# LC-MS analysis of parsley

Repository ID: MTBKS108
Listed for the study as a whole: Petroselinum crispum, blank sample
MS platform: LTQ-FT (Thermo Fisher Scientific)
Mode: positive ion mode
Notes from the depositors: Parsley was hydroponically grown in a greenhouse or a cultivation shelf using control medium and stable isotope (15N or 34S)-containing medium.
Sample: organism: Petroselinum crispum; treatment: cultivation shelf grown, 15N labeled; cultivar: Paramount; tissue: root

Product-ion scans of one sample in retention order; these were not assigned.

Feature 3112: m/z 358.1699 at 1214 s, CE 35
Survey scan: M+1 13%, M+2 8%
{"m_z": [114.9264,178.8217,295.0870,339.7492,340.6591], "rel": [8,4,100,13,70]}

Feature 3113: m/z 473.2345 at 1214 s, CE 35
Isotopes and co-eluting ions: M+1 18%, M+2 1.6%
{"m_z": [132.9583,162.9350,175.0652,223.1930,241.0041,249.2958,251.1507,265.1579,295.1653,322.9778,325.1014,340.8377,361.4365,368.0901,369.1030,394.8748,427.1417,428.9521,432.1782,437.1972,450.1144,455.2196], "rel": [18,9,18,5,4,3,8,100,22,4,12,25,9,8,4,9,23,11,10,10,6,13]}

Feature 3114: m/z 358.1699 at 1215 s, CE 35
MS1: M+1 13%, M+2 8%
{"m_z": [114.9501,208.9790,227.2090,258.2845,258.8898,259.8098,294.8754,296.1942,339.7377,340.8793], "rel": [8,9,3,8,24,4,100,13,4,91]}

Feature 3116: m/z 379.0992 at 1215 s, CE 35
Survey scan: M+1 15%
{"m_z": [133.1751,148.9654,218.8210,244.9939,247.1963,249.0398,260.9588,263.9706,265.2706,276.7897,287.1159,301.1172,307.0974,317.2227,318.8459,323.1580,333.1771,335.0656,337.6633,343.1748,349.2468,351.0269,361.0290,362.4073,363.3777,369.4059], "rel": [4,9,5,4,32,11,3,3,4,13,4,11,7,9,5,15,16,15,6,6,7,5,100,3,5,4]}

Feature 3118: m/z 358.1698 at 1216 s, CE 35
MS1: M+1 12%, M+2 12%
{"m_z": [114.9868,208.7657,226.0754,241.0781,257.9509,258.8153,277.0452,294.8632,339.9259,340.7934], "rel": [7,11,4,4,4,33,3,100,28,52]}

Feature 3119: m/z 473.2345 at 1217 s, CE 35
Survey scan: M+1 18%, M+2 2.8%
{"m_z": [133.0277,133.9827,141.0381,175.1949,177.1484,216.9474,221.1469,245.0540,248.9301,265.0540,293.1222,295.1686,297.3407,300.1135,310.8728,315.3536,323.1298,325.1527,333.3494,340.8669,360.3210,369.4364,375.1734,383.3774,400.7874,413.7451,419.4583,423.2231,427.2086,429.4801,431.7295,435.0783,437.3066,455.3147,456.7154,464.8157], "rel": [52,8,17,12,5,4,17,4,12,100,9,14,4,7,4,9,9,12,10,47,7,15,7,11,5,18,9,13,27,20,25,4,4,99,4,18]}

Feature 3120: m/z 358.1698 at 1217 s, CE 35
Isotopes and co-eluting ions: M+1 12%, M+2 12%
{"m_z": [115.0667,151.0803,178.8214,208.9685,229.0957,257.9373,258.8149,259.8618,278.0523,294.1665,294.9636,296.0399,313.1373,339.8622,340.8767], "rel": [9,5,3,12,4,10,28,4,6,10,92,14,6,7,100]}

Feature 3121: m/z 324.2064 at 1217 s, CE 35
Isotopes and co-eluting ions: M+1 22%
{"m_z": [212.1202,268.1623], "rel": [4,100]}

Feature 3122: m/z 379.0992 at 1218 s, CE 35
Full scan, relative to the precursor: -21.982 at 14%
{"m_z": [181.0140,193.0972,207.2471,244.8659,247.1669,263.0498,289.0126,291.0576,303.1428,307.0592,313.0557,315.1723,317.1046,319.0793,319.8046,323.1702,331.0246,333.1982,335.1579,343.2085,351.3663,360.0201,361.1342], "rel": [4,4,6,6,10,3,14,6,3,5,5,3,6,9,5,5,6,11,4,6,6,5,100]}

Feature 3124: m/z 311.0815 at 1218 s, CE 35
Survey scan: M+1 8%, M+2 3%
{"m_z": [144.9548,163.0500,180.9973,235.1393,293.1929], "rel": [3,26,100,16,7]}

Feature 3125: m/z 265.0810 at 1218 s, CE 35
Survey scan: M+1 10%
{"m_z": [149.0102,219.1394,228.9800,246.9806], "rel": [5,4,60,100]}

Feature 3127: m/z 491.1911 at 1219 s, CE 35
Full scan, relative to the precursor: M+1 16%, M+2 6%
{"m_z": [150.9599,203.2514,240.1394,247.1059,261.1831,321.2713,333.2843,335.3625,340.3596,341.2918,358.2367,359.3209,361.1971,403.2597,413.2795,434.0123,447.4991,460.7388,471.2864,472.8460,473.5217], "rel": [100,4,7,4,8,4,3,11,7,21,5,12,6,3,4,3,5,8,3,19,17]}

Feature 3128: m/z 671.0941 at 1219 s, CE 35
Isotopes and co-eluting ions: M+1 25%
{"m_z": [237.0774,433.1680,528.1495,529.1866,546.1562,547.1122], "rel": [6,4,24,99,27,100]}

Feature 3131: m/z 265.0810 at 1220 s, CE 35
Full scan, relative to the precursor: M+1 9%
{"m_z": [149.0656,218.9940,228.9782,247.0018], "rel": [5,5,62,100]}

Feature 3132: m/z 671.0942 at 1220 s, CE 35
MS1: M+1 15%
{"m_z": [237.1792,528.1714,529.1672,546.2512,547.1310], "rel": [6,25,100,43,88]}

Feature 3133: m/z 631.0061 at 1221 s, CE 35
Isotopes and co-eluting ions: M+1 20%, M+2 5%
{"m_z": [307.0469,319.2094,349.0177,367.2617,395.8737,421.0196,439.2905,469.1691,485.1371,585.5570,612.4427], "rel": [3,3,6,5,5,8,100,14,3,4,6]}

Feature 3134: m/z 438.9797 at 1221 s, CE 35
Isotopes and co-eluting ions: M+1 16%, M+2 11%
{"m_z": [305.1575,333.0878,377.0705,394.0650,395.0476,403.0032,420.9760], "rel": [3,8,5,62,10,10,100]}

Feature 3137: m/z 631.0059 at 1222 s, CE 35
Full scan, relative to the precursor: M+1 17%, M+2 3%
{"m_z": [409.1945,421.0569,439.0574,469.4805,613.1218], "rel": [4,13,100,4,5]}

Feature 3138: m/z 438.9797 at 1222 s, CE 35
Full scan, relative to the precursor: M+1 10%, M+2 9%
{"m_z": [333.0864,377.0307,394.0496,395.1381,403.0862,421.0290], "rel": [8,5,49,13,10,100]}

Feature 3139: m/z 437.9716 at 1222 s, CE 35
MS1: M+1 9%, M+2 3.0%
{"m_z": [394.0558,419.1078], "rel": [100,11]}

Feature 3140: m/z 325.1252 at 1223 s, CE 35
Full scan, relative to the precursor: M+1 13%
{"m_z": [133.0741,212.1510,268.1743,269.2925,306.0773,307.0864], "rel": [4,3,100,16,4,5]}

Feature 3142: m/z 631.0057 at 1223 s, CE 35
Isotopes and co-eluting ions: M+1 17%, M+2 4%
{"m_z": [420.9669,438.3777,439.0786,469.3781,613.0439], "rel": [5,20,100,3,6]}

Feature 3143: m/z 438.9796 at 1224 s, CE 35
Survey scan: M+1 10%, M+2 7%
{"m_z": [305.0444,333.0533,376.9747,394.0760,395.1663,403.0775,420.9772], "rel": [3,7,5,60,12,10,100]}

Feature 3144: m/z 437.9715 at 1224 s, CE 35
{"m_z": [394.0244,419.0628], "rel": [100,9]}

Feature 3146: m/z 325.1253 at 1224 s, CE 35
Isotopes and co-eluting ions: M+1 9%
{"m_z": [133.0552,212.0602,268.1992,269.2083,307.0983], "rel": [5,3,100,17,3]}

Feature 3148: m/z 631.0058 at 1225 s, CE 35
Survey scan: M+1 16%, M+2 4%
{"m_z": [421.0322,437.3568,438.0823,439.1302], "rel": [11,4,14,100]}

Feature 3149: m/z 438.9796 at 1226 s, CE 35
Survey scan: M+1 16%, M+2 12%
{"m_z": [305.1479,333.0208,377.0177,394.0621,395.1407,403.0623,421.0032], "rel": [3,8,4,57,12,11,100]}

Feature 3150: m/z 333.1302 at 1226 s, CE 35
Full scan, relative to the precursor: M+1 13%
{"m_z": [153.0693,171.0879,315.1802], "rel": [7,8,100]}

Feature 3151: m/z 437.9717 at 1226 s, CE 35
{"m_z": [394.0324,419.0776], "rel": [100,9]}

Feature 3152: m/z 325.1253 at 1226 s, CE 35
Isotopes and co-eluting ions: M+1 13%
{"m_z": [133.1001,212.1154,268.2351,269.2172], "rel": [5,4,100,19]}

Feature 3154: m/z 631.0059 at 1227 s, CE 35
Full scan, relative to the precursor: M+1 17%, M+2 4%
{"m_z": [332.9326,403.0382,420.0594,421.1035,438.2053,439.1776,469.2812], "rel": [3,3,5,4,29,100,4]}

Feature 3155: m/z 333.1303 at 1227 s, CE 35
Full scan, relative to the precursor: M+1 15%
{"m_z": [153.0298,171.0052,315.2070], "rel": [7,9,100]}

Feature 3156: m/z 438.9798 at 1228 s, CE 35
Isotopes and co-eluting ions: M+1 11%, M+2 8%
{"m_z": [333.0179,376.9889,394.0538,395.1678,403.0169,421.0088], "rel": [8,4,50,11,9,100]}

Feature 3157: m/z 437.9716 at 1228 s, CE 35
{"m_z": [394.0672,419.1108,420.1581], "rel": [100,10,4]}

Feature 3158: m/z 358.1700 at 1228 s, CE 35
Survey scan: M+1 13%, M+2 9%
{"m_z": [114.8585,208.8699,225.9355,257.7867,258.8943,293.7098,294.9785,339.8901,340.7173], "rel": [7,14,3,6,31,4,100,12,44]}

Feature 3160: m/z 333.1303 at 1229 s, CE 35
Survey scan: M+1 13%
{"m_z": [153.0384,171.0389,315.1708], "rel": [7,8,100]}

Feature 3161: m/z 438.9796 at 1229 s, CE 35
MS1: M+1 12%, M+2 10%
{"m_z": [305.1000,333.0130,376.9762,394.0551,395.1443,402.9732,421.0059], "rel": [3,8,5,50,11,11,100]}

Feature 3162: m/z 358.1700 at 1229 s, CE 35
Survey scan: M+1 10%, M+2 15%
{"m_z": [114.9263,208.7568,257.8972,258.8457,294.1886,294.9232,340.1051,340.7817], "rel": [9,13,5,38,16,100,6,53]}

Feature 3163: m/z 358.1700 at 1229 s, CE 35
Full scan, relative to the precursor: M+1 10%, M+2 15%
{"m_z": [114.9628,208.9336,258.0620,258.8720,294.2889,294.9652,295.9616,339.8737,340.8101], "rel": [9,12,7,39,16,100,14,13,83]}

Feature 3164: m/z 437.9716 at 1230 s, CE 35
{"m_z": [394.0384,419.0701,420.0115], "rel": [100,13,4]}
